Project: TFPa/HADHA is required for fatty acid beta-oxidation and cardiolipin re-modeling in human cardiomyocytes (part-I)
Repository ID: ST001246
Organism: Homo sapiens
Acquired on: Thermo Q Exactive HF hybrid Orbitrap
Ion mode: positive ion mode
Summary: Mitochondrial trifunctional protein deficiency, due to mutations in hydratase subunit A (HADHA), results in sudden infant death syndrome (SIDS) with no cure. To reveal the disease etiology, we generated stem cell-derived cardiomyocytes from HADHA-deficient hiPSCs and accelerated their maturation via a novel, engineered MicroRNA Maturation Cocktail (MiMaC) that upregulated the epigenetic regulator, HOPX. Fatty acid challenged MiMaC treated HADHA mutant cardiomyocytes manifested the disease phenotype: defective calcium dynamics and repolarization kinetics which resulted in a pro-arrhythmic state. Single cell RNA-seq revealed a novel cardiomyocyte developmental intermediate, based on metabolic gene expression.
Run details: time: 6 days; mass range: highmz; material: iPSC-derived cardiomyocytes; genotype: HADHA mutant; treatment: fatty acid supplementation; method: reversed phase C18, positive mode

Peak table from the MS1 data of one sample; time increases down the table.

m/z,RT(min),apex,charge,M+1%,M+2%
1856.8290,3.33,8.4e6,1,125,78
1870.8448,3.33,2.0e6,1,125,87
1386.6182,3.33,1.0e6,2,170,-
1372.6009,3.33,6.1e5,2,167,-
1842.8154,3.33,6.0e5,1,126,86
1387.8157,3.33,5.5e5,1,86,57
1344.5797,3.34,1.1e8,2,175,-
1786.7650,3.34,8.6e7,2,134,-
1347.5500,3.34,1.7e7,2,86,-
1769.7292,3.34,1.4e7,1,114,66
1814.7800,3.34,6.7e6,1,121,77
1358.5860,3.34,5.4e6,2,176,-
1800.7706,3.34,3.3e6,2,262,-
1336.5636,3.34,1.5e6,2,109,-
1379.6089,3.34,1.2e6,2,191,-
1828.7983,3.34,8.2e5,2,141,-
1345.3241,3.34,5.5e5,-,-,-
1821.7965,3.34,5.4e5,2,294,-
1779.2500,3.34,4.6e5,2,261,-
1815.2855,3.35,1.1e6,1,83,37
1349.5299,3.36,8.4e6,2,172,-
1361.0739,3.36,2.2e6,2,162,-
1379.0138,3.36,6.9e5,2,110,-
1821.6729,3.36,5.5e5,-,-,-
1389.6014,3.36,5.3e5,2,109,-
1832.2823,3.36,4.9e5,1,74,-
1382.5929,3.36,4.8e5,1,36,-
1832.7869,3.36,4.6e5,-,-,-
1297.6277,3.37,5.9e5,1,86,-
1754.7664,4.19,4.5e7,1,116,71
1737.7399,4.19,2.6e7,1,115,68
1759.7176,4.19,2.5e7,1,118,70
1782.7933,4.19,1.3e7,1,115,69
1824.8416,4.19,7.6e6,1,121,81
1838.8572,4.19,2.7e6,1,127,84
1810.8264,4.19,6.6e5,1,121,82
1347.7354,4.20,1.1e7,1,90,42
1781.7757,4.20,4.7e5,-,-,-
1641.8976,4.21,8.3e5,1,98,53
1663.8781,4.21,7.4e5,1,85,68
